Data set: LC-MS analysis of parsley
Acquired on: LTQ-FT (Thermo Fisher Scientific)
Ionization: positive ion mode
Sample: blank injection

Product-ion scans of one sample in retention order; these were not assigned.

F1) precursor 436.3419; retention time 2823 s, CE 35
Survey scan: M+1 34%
419.2793 (11), 418.2606 (7), 391.1046 (100), 390.3690 (15), 373.0572 (3), 344.3292 (3), 279.1708 (2), 260.1845 (4), 221.2288 (2), 149.0267 (5)

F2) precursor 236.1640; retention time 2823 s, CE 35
220.9655 (3), 165.9585 (100), 151.1008 (9)

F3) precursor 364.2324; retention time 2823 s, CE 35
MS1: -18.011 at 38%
347.1121 (23), 346.1252 (100), 329.2041 (15), 326.3499 (18), 317.7845 (18), 305.0185 (13), 304.0415 (14), 300.7675 (45), 277.2213 (29), 266.9277 (10), 261.1974 (13), 251.0992 (31), 242.8669 (14), 210.7825 (10), 169.0634 (26), 157.1069 (14), 122.9504 (39), 115.0909 (44)

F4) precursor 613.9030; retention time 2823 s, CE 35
598.1171 (42), 596.9394 (100), 595.7710 (90), 576.9536 (28), 553.4498 (10), 517.3162 (30), 470.0213 (70), 319.0895 (29)

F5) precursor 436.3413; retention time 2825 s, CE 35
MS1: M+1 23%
427.4533 (2), 419.1230 (5), 418.1171 (3), 390.9832 (100), 341.3745 (3), 338.1556 (3)

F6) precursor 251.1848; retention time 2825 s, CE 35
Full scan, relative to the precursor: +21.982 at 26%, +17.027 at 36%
233.0014 (54), 215.0272 (5), 209.8848 (4), 209.1037 (3), 207.0662 (2), 205.2569 (4), 195.0117 (7), 193.0877 (21), 191.1038 (2), 179.0352 (3), 177.0274 (3), 175.0863 (86), 172.9085 (4), 135.0235 (14), 116.9536 (100), 101.0824 (5), 98.9750 (4), 97.0356 (3)

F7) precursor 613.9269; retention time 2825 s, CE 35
575.1678 (27), 571.0716 (89), 568.1919 (53), 550.6790 (100), 523.4819 (68), 482.9789 (56), 428.0917 (44), 413.6982 (27), 313.1082 (52)

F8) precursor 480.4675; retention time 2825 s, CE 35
463.0211 (100), 462.1463 (88), 455.1885 (10), 445.0460 (19), 438.6749 (30), 429.0559 (10), 421.2693 (17), 417.1860 (13), 398.9431 (30), 359.0331 (11), 349.3177 (57), 309.1325 (35), 267.1722 (10), 195.1212 (10), 146.9863 (12)

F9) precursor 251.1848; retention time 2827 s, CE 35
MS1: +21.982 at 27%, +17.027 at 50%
240.9512 (3), 233.0563 (62), 219.1064 (6), 215.0737 (4), 210.0551 (6), 209.1924 (6), 204.9627 (12), 194.8564 (3), 193.0150 (21), 175.0437 (78), 134.9413 (10), 129.0375 (3), 123.0572 (6), 119.9110 (3), 116.9288 (100), 114.9233 (10), 100.9466 (8), 89.0000 (3)

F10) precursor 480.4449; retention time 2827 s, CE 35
463.2927 (22), 462.0273 (100), 451.4663 (13), 448.2234 (15), 439.1212 (34), 433.9084 (16), 427.1772 (24), 417.3494 (15), 396.0116 (17), 390.3185 (30), 339.2399 (27), 308.2000 (22), 293.2345 (20), 264.8058 (23), 221.1893 (14), 196.9696 (25), 194.1426 (22), 192.9857 (25)

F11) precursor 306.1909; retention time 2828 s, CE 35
289.0712 (29), 288.2203 (24), 271.0286 (8), 264.9197 (8), 260.9024 (3), 260.1120 (3), 252.8945 (5), 246.1074 (100), 242.8058 (8), 232.0206 (4), 228.9589 (3), 168.9655 (4), 135.9075 (3), 115.0206 (3), 97.0265 (3)

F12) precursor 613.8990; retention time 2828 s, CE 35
568.0786 (28), 515.5217 (82), 513.2839 (32), 506.7864 (59), 482.5045 (100), 476.9469 (26), 441.2621 (22), 429.3012 (42), 402.1498 (24), 358.4096 (94)

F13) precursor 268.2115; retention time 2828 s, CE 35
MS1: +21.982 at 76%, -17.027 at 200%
252.9454 (9), 252.0338 (4), 250.9778 (21), 250.0926 (100), 245.0737 (6), 240.0940 (4), 237.8418 (6), 232.2075 (7), 227.0445 (35), 225.0792 (5), 223.2034 (12), 211.8044 (4), 210.2309 (6), 208.2343 (11), 195.7834 (15), 192.0465 (4), 154.0800 (5), 97.0132 (5)

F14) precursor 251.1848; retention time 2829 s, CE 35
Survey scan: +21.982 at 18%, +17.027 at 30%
234.9235 (3), 233.0372 (43), 222.9487 (3), 219.0648 (4), 209.9286 (4), 204.9841 (10), 194.9709 (3), 193.1403 (13), 177.0811 (3), 174.8354 (68), 173.0653 (2), 149.0259 (3), 134.9337 (10), 123.0470 (4), 116.9356 (100), 114.9860 (7), 100.9791 (6), 98.9743 (2)

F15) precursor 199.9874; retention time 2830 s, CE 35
182.0218 (4), 181.0559 (2), 158.8474 (100), 121.1235 (3), 111.0319 (2), 97.9896 (2), 96.9944 (3), 84.0327 (3)

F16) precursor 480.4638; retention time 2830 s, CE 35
471.8261 (34), 462.9902 (46), 462.0278 (100), 460.0808 (38), 444.3255 (77), 438.9764 (48), 436.8813 (32), 433.0242 (26), 417.1884 (28), 379.2891 (98), 378.3131 (21), 375.8579 (17), 356.7835 (15), 351.9812 (48), 285.7828 (35), 219.2520 (27), 209.2086 (19), 160.8512 (19)

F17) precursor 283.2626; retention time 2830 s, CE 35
267.0540 (7), 265.2297 (100), 241.2248 (10), 237.1919 (7), 224.9327 (5), 209.2471 (4), 190.9257 (4), 168.9175 (4), 165.1491 (4), 151.0675 (7), 149.0834 (12), 135.0843 (16), 122.9659 (10), 121.0441 (5), 109.0134 (17), 107.0641 (5), 96.9168 (6), 95.0249 (18)

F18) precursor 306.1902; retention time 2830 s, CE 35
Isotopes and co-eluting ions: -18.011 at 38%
289.0747 (16), 288.1656 (15), 283.0816 (3), 265.0809 (5), 260.2708 (4), 257.1484 (2), 246.1622 (100), 243.1660 (8), 224.8356 (3), 169.1353 (2)

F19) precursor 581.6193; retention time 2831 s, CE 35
579.8487 (17), 572.3730 (22), 563.3033 (100), 554.7132 (19), 549.3538 (11), 542.6573 (33), 540.3412 (21), 534.9506 (14), 503.7354 (57), 494.4688 (22), 472.9265 (10), 450.9907 (31), 381.1602 (29), 310.1544 (17), 240.1029 (21), 190.1757 (31)

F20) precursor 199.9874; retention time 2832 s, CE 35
181.2247 (2), 158.8534 (100), 110.9139 (2)

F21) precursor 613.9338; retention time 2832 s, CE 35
604.6569 (16), 596.1788 (100), 595.0602 (24), 576.9327 (49), 568.0068 (13), 559.5472 (26), 551.1688 (15), 529.6076 (21), 472.2120 (20), 465.4646 (11), 357.2139 (28)

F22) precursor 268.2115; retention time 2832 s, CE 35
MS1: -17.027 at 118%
253.0452 (10), 252.1506 (19), 250.9538 (69), 250.0946 (100), 245.0460 (12), 241.2206 (5), 236.0449 (8), 232.1476 (5), 226.8049 (61), 222.9125 (12), 222.0217 (14), 220.1315 (4), 212.2553 (9), 211.2489 (6), 209.1572 (13), 164.0222 (6), 152.0054 (4), 135.0702 (5)

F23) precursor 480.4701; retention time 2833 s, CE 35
478.9312 (15), 462.9068 (24), 461.9879 (28), 461.0613 (22), 458.3505 (11), 445.1183 (22), 439.3140 (43), 434.2229 (51), 417.2744 (12), 376.1244 (15), 373.1014 (13), 349.3869 (100), 335.0913 (11), 330.9167 (26), 276.0921 (17), 229.0396 (14), 221.0913 (11), 169.0966 (11)

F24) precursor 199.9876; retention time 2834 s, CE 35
182.0936 (3), 181.0890 (3), 158.9147 (100), 97.0527 (2)

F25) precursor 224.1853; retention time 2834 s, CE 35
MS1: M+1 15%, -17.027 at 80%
208.0142 (14), 207.0853 (100), 200.8944 (2), 182.9424 (72), 164.9546 (2)

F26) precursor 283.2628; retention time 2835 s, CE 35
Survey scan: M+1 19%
267.0545 (5), 265.2311 (100), 247.1859 (45), 241.2260 (14), 213.1741 (6), 183.0696 (5), 177.1089 (11), 151.1443 (7), 149.1502 (9), 137.0314 (6), 135.0199 (15), 129.0280 (5), 123.1153 (12), 121.0854 (14), 111.0266 (7), 109.1116 (20), 96.9908 (5), 95.0166 (15)

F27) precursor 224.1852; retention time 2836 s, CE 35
208.0298 (17), 207.0138 (100), 200.9533 (6), 182.8208 (85), 178.0085 (2), 165.0945 (2)

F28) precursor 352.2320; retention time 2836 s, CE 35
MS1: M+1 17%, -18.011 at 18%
335.1711 (10), 334.1130 (100), 328.9392 (6), 317.1830 (7), 311.0391 (9), 306.9300 (7), 294.2350 (15), 288.8715 (53), 271.0218 (8), 238.9485 (5), 227.1978 (5), 187.0719 (5), 183.8917 (10), 180.9587 (5), 171.1811 (5), 140.9004 (8), 122.9271 (22), 113.0662 (5)

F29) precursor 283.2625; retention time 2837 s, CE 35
267.1966 (6), 265.1061 (100), 247.2940 (49), 241.1536 (11), 237.0023 (8), 227.1784 (7), 225.0145 (7), 185.1273 (5), 168.8361 (6), 165.1749 (7), 163.1593 (11), 149.0958 (12), 135.0943 (16), 123.1001 (8), 121.0169 (6), 109.0364 (11), 97.0981 (6), 95.0486 (14)

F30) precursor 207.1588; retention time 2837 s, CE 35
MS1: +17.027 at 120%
189.1152 (8), 164.9728 (2), 151.0665 (100), 145.0437 (27), 132.9229 (49), 88.9589 (22)

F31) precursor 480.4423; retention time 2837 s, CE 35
465.8576 (100), 463.1243 (74), 462.0674 (36), 449.1307 (72), 434.2713 (74), 421.7239 (31), 420.8482 (23), 399.2705 (27), 334.1360 (63), 317.3618 (99), 301.2380 (51), 281.2535 (23), 267.1812 (54), 194.9743 (68), 153.0988 (32)

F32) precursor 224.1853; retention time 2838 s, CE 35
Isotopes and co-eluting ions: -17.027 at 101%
208.1015 (11), 207.0141 (100), 200.9230 (5), 182.8339 (87), 178.0337 (4)

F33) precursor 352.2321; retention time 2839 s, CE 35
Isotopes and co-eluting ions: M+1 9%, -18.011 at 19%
333.8059 (14), 311.0539 (12), 288.8552 (100), 280.2775 (11), 278.2954 (6), 271.1895 (10), 267.2586 (7), 254.7955 (12), 220.2289 (11), 205.1306 (7), 182.1484 (8), 179.2013 (13), 138.9267 (8), 130.9784 (16), 122.9992 (24), 115.0503 (13), 113.0161 (21), 100.9371 (6)

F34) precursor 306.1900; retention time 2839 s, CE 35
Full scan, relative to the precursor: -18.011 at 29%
293.9810 (6), 288.9010 (49), 288.1965 (26), 271.2714 (5), 264.9576 (19), 263.8872 (3), 249.1965 (2), 246.2044 (100), 243.0895 (16), 215.0574 (7), 208.0358 (3), 206.0702 (8), 195.1801 (2), 188.9896 (2), 186.8784 (7), 152.1010 (2), 114.9243 (4), 96.9778 (5)

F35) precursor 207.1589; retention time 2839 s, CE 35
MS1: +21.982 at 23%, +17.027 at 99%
189.0119 (12), 165.9517 (2), 151.0417 (100), 145.0465 (29), 133.0309 (52), 88.9234 (21)

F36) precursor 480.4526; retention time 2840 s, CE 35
464.0888 (46), 463.0025 (28), 462.2758 (100), 445.4175 (23), 444.7954 (45), 438.7539 (32), 433.8439 (24), 423.3675 (28), 421.1468 (18), 417.0740 (16), 390.1659 (30), 379.2340 (55), 361.3107 (22), 341.0166 (13), 323.0625 (20), 235.1748 (19), 168.8306 (18), 154.8036 (22)

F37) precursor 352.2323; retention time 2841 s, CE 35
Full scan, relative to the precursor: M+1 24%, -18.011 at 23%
334.2809 (100), 323.6548 (6), 306.0602 (11), 288.7070 (32), 270.7800 (8), 254.9256 (12), 180.9930 (10), 178.9944 (8), 141.0486 (22), 136.9844 (8), 131.1099 (11), 124.9673 (14), 123.0961 (25), 114.9458 (9), 113.0166 (14), 111.0188 (8), 108.8590 (10), 100.9281 (13)

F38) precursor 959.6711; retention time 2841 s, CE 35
660.3299 (100)

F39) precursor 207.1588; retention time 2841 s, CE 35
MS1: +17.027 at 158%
189.0187 (9), 161.0641 (3), 151.0427 (100), 145.0811 (36), 133.0672 (49), 123.1549 (2), 107.0197 (3), 88.9550 (26)

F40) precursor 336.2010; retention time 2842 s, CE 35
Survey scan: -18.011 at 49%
318.9578 (66), 318.0654 (100), 300.8575 (49), 294.9514 (17), 291.2127 (27), 290.3305 (15), 276.8327 (12), 276.1077 (11), 273.2076 (10), 265.2638 (8), 251.1687 (28), 236.2681 (7), 200.9531 (7), 169.0048 (27), 157.0273 (8), 123.0517 (66), 114.9603 (15), 101.1161 (7)

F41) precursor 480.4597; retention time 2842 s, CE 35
463.1257 (83), 462.2038 (100), 444.8882 (32), 444.1062 (12), 437.0409 (7), 435.5247 (9), 434.1430 (6), 401.3132 (13), 399.7163 (21), 391.8839 (25), 384.8026 (8), 380.9482 (10), 359.3366 (17), 327.0615 (31), 283.3372 (12), 221.2438 (27), 154.8306 (8), 153.0631 (8)

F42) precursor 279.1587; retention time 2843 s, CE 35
261.2087 (10), 237.8975 (2), 237.1243 (2), 236.0420 (3), 235.0854 (2), 221.1068 (4), 204.7818 (100), 203.1846 (3), 166.9365 (4), 149.0308 (19)

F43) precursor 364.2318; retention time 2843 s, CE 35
354.8629 (10), 347.2053 (47), 346.0838 (100), 329.0322 (13), 301.1121 (41), 264.1263 (10), 251.2986 (26), 248.1281 (19), 226.9490 (10), 209.2005 (16), 203.2459 (15), 201.1994 (19), 195.0019 (14), 193.9435 (12), 169.0181 (59), 124.9993 (17), 122.9350 (38), 108.9776 (14)

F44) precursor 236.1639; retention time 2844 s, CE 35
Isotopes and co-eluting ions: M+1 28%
221.1422 (3), 166.0198 (100), 150.9698 (10)

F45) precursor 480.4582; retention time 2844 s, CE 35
465.0427 (21), 463.8557 (17), 462.9878 (44), 462.2625 (100), 445.1406 (18), 440.8888 (10), 435.1899 (19), 433.9844 (20), 427.4822 (16), 385.6887 (27), 381.2686 (10), 348.9869 (6), 276.8985 (22), 269.2162 (24), 267.2413 (22), 255.1783 (12), 235.9251 (12), 223.1182 (29)

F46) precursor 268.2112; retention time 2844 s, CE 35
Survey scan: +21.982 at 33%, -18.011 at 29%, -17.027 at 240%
253.1429 (6), 252.2316 (5), 251.3002 (21), 250.0923 (100), 244.9037 (9), 240.0554 (14), 227.0153 (74), 223.1385 (24), 222.0830 (14), 212.1503 (11), 209.9688 (7), 209.0213 (5), 207.8365 (8), 198.2004 (8), 190.1846 (7), 156.1438 (6), 146.0103 (5), 135.9990 (8)

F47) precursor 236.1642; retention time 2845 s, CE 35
221.2051 (3), 165.9969 (100), 151.0941 (9)

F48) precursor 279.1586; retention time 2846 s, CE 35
261.1324 (12), 243.2010 (2), 234.9890 (2), 233.0348 (5), 221.2172 (6), 209.0335 (2), 204.8791 (100), 177.0796 (2), 167.1547 (2), 148.8933 (27)

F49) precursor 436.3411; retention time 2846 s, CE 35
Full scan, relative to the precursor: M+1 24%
418.9966 (5), 418.0591 (4), 396.0039 (2), 390.8930 (100), 149.0589 (3)

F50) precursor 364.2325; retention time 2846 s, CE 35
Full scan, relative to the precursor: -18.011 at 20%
347.0718 (36), 346.2931 (100), 328.1143 (22), 322.9379 (26), 319.0499 (30), 301.0363 (65), 300.2970 (22), 291.0667 (21), 251.1417 (52), 243.0909 (18), 242.1181 (18), 240.9370 (36), 201.1562 (46), 169.0630 (40), 165.1401 (23), 141.1376 (16), 123.1451 (90), 120.0088 (16)

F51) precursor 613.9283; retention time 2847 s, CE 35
604.4136 (10), 595.9252 (100), 577.2778 (26), 555.5601 (27), 554.4887 (36), 550.0239 (19), 547.8691 (22), 546.3090 (27), 542.3449 (27), 500.0153 (22), 483.3925 (35), 357.3213 (21), 354.9138 (41), 283.1869 (50)

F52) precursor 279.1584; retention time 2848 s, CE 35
262.1258 (3), 261.0576 (12), 237.9522 (3), 237.0897 (3), 235.0395 (2), 233.0214 (5), 221.1846 (5), 218.7535 (4), 204.8263 (100), 203.0869 (3), 201.0853 (4), 166.9621 (7), 159.0079 (3), 148.9462 (30), 95.0535 (2)

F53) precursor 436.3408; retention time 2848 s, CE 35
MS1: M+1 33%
419.1291 (3), 418.1721 (5), 408.9214 (2), 400.7268 (4), 391.0370 (100), 390.2635 (8), 373.3580 (3), 362.3679 (2), 279.1119 (5), 236.1662 (3), 166.9413 (5)

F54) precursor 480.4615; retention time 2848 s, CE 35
466.6503 (63), 463.0661 (100), 462.1089 (32), 461.2703 (18), 452.6997 (26), 450.2246 (15), 441.8958 (28), 439.7345 (18), 438.8323 (29), 435.0108 (37), 416.8492 (31), 399.1492 (19), 387.7701 (17), 381.2507 (56), 369.3348 (28), 338.2943 (23), 205.2314 (15), 178.8434 (27)

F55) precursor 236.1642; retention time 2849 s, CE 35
221.1563 (3), 166.1100 (100), 151.0020 (9)

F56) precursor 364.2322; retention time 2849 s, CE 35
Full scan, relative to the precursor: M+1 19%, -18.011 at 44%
346.9524 (73), 346.1308 (82), 344.2929 (16), 322.7320 (40), 318.9866 (23), 300.9983 (49), 275.0517 (16), 273.8494 (15), 261.0011 (19), 233.0295 (19), 202.9726 (17), 201.0023 (21), 169.1894 (47), 141.0222 (16), 127.1548 (16), 122.9786 (100), 114.9092 (75), 108.8782 (39)

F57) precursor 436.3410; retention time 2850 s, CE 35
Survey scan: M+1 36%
419.1225 (5), 418.1955 (15), 401.0765 (3), 394.8738 (2), 390.9438 (100), 263.9832 (2)

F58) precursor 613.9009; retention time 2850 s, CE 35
602.7985 (10), 602.1370 (23), 596.3770 (22), 592.7702 (100), 577.4987 (19), 552.4732 (15), 539.0758 (14), 522.0482 (17), 515.1464 (9), 493.4717 (13), 482.4182 (27), 377.3447 (22), 371.2106 (17), 340.1734 (20), 307.9120 (19), 226.2323 (20)

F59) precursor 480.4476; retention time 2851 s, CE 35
463.2213 (98), 462.3279 (90), 444.8960 (100), 437.0409 (35), 434.4654 (83), 426.9168 (24), 421.9992 (57), 417.0881 (33), 415.4761 (23), 358.1129 (29), 335.9814 (21), 317.1874 (41), 300.7675 (18), 297.2521 (25), 186.9476 (18), 179.9128 (30), 169.0374 (30), 150.9894 (38)

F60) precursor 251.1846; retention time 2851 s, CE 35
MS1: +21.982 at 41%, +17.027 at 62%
242.2810 (2), 235.0652 (4), 233.1208 (54), 218.9747 (3), 209.9526 (4), 209.0014 (9), 205.1533 (8), 193.0646 (15), 191.1726 (6), 174.9539 (51), 174.0130 (6), 167.1362 (2), 145.0904 (3), 134.8707 (12), 125.0650 (6), 116.8536 (100), 115.0126 (11), 100.8624 (5)

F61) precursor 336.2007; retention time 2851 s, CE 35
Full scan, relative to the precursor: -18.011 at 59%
318.9303 (54), 318.2391 (100), 301.2960 (8), 290.9001 (19), 283.1246 (8), 277.0641 (7), 273.0551 (14), 262.1060 (7), 260.8619 (18), 251.1331 (7), 215.0316 (7), 200.8194 (14), 169.0469 (25), 156.9001 (7), 139.0802 (9), 123.0011 (50), 114.9361 (7), 108.9268 (14)

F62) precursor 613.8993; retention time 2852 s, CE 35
596.4315 (100), 567.7914 (33), 553.5179 (76), 443.2965 (80), 388.2017 (36), 305.2721 (83)

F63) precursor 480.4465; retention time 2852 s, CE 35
464.6565 (12), 463.4142 (16), 462.1005 (100), 456.1671 (19), 444.3423 (33), 439.8421 (69), 438.9209 (93), 435.9527 (17), 423.2845 (38), 412.7003 (12), 410.9785 (27), 405.1973 (33), 379.3740 (13), 360.2836 (13), 345.3730 (58), 327.1044 (41), 322.0452 (12), 296.9695 (24)

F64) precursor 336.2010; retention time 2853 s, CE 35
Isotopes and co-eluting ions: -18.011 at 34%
319.1290 (89), 318.3017 (85), 312.6703 (11), 301.1347 (24), 291.1079 (26), 289.9732 (11), 272.8474 (10), 260.9711 (50), 251.2001 (36), 240.8864 (12), 200.9238 (11), 169.1377 (24), 165.0708 (11), 154.9214 (17), 143.0984 (13), 123.0669 (100), 114.9804 (44), 97.0852 (16)

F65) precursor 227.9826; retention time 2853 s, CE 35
211.1877 (6), 210.0527 (19), 209.1090 (14), 200.2426 (3), 193.2009 (3), 191.0201 (3), 186.9909 (100), 170.1804 (2), 169.1080 (4), 135.0542 (3)

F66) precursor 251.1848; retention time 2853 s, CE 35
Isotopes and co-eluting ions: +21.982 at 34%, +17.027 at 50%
235.0824 (6), 233.8983 (4), 233.0815 (82), 215.2397 (4), 209.9752 (8), 209.1057 (9), 205.0052 (14), 195.0774 (5), 193.0543 (27), 175.0112 (78), 163.0719 (6), 153.1455 (4), 134.9572 (9), 124.9197 (4), 116.9202 (100), 114.9438 (14), 100.9108 (5), 98.9457 (5)

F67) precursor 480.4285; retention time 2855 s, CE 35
464.3795 (31), 462.8615 (100), 461.8039 (29), 444.3975 (41), 438.8673 (22), 431.8381 (26), 422.2433 (20), 417.4462 (22), 406.4374 (52), 366.8235 (36), 358.6855 (28), 339.2317 (29), 337.2348 (34), 335.2312 (28), 318.1453 (26), 293.1730 (45), 175.1746 (42), 168.8458 (26)

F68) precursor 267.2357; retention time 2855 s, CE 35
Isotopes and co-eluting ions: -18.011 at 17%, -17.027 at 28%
251.0382 (17), 250.0330 (13), 249.1020 (100), 239.1186 (6), 234.9278 (43), 230.9640 (7), 211.0687 (21), 209.1096 (27), 207.0875 (6), 185.1030 (7), 179.0476 (7), 169.1740 (10), 149.0641 (6), 137.0127 (7), 123.0703 (12), 109.0390 (8), 95.0040 (11), 83.0409 (7)

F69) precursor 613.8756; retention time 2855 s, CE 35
595.7102 (100), 578.5911 (20), 554.0692 (32), 472.5361 (31), 372.0317 (45), 282.2159 (25), 269.1774 (43)

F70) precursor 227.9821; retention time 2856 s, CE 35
211.0614 (11), 210.0975 (14), 209.1811 (17), 193.1424 (6), 191.2014 (7), 186.8653 (100), 184.8723 (2), 182.1740 (4), 175.1086 (2), 169.1092 (5), 167.1055 (2), 157.1099 (2), 139.0502 (2), 120.9404 (2), 94.8802 (2)

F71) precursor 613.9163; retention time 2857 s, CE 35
596.8776 (50), 595.7656 (18), 595.0090 (46), 578.0688 (90), 569.9730 (100), 568.1885 (41), 490.2794 (44), 477.2753 (54), 250.8123 (46)

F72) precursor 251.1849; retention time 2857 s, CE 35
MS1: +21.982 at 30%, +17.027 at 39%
233.0536 (88), 219.1986 (9), 215.0552 (8), 209.8823 (4), 208.9277 (17), 204.9465 (18), 193.0545 (23), 191.0724 (8), 181.1714 (5), 175.1940 (58), 173.0310 (4), 151.1616 (5), 137.1416 (5), 134.9731 (13), 123.1414 (4), 117.0673 (100), 114.9746 (11), 100.9262 (5)

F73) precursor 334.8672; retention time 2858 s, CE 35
317.1809 (100), 316.1933 (69), 303.2213 (14), 299.0295 (23), 295.2136 (12), 288.9800 (79), 277.0745 (25), 276.0096 (11), 272.1065 (11), 270.7512 (94), 263.0197 (10), 213.1372 (24), 168.9859 (10), 155.0540 (11), 125.0227 (13), 122.9500 (14), 115.0589 (10), 111.0343 (12)

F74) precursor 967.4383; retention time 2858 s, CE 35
948.3231 (100)
